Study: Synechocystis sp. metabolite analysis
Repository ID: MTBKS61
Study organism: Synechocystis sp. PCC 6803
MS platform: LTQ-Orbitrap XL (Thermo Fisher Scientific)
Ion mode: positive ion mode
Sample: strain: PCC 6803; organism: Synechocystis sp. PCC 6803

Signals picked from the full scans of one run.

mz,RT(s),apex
1371.703,759,1.7e5
584.646,759,1.4e5
1611.786,761,2.4e5
1509.916,761,2.2e5
230.082,761,2.2e5
230.053,761,2.1e5
230.085,761,2.0e5
688.172,761,1.6e5
261.111,761,1.5e5
1739.479,761,1.4e5
289.117,761,1.4e5
459.167,761,1.3e5
1764.159,763,2.6e5
1379.378,763,2.6e5
1304.702,763,2.5e5
1843.519,763,2.5e5
1381.390,763,2.5e5
333.132,763,2.4e5
1463.752,763,2.4e5
317.137,763,2.4e5
1307.020,763,2.3e5
697.208,763,2.2e5
1624.448,763,2.1e5
733.251,763,2.1e5
1839.511,763,2.1e5
478.104,763,2.0e5
152.932,763,2.0e5
1465.405,763,1.9e5
1223.672,763,1.9e5
1763.493,763,1.8e5
1853.516,763,1.8e5
1842.165,763,1.7e5
1842.017,763,1.7e5
1608.443,763,1.6e5
1075.425,763,1.4e5
1618.443,763,1.3e5
1987.213,765,2.6e5
1833.838,765,2.6e5
1840.847,765,2.5e5
1987.545,765,2.5e5
1689.458,765,2.3e5
1229.015,765,2.3e5
1613.102,765,2.3e5
1688.136,765,2.3e5
1948.536,765,2.2e5
497.086,765,2.1e5
1916.868,765,2.1e5
1381.055,765,2.1e5
1312.696,765,1.9e5
1533.762,765,1.9e5
1694.799,765,1.6e5
1621.969,765,1.4e5
1542.092,765,1.3e5
1466.071,765,1.2e5
1727.485,767,2.1e5
459.099,767,1.9e5
1389.050,767,1.9e5
688.164,767,1.7e5
821.698,767,1.7e5
1400.362,767,1.6e5
688.219,767,1.6e5
692.183,767,1.4e5
1615.426,769,2.5e5
1625.446,769,2.2e5
1729.959,769,2.2e5
1511.887,769,2.0e5
1459.727,769,2.0e5
1856.485,769,1.7e5
1167.822,769,1.5e5
1396.382,772,2.5e5
459.151,772,2.0e5
1623.945,772,1.9e5
710.677,774,2.4e5
707.697,774,2.2e5
1269.541,774,1.9e5
1383.572,774,1.6e5
513.050,774,9.0e4
268.025,776,2.5e5
293.065,776,1.9e5
1155.511,776,1.5e5
423.129,776,1.2e5
840.351,776,7.7e4
1219.330,776,6.1e4
325.015,778,1.8e5
732.157,778,1.4e5
252.057,778,1.2e5
1143.310,778,1.1e5
328.046,778,1.0e5
308.091,778,8.2e4
253.050,778,6.0e4
445.138,778,3.8e4
503.095,780,1.7e5
506.165,780,1.1e5
935.937,780,9.5e4
1225.655,780,5.7e4
616.966,780,5.0e4
194.117,780,3.5e4
219.134,783,2.0e5
1142.976,783,1.8e5
1711.953,783,1.4e5
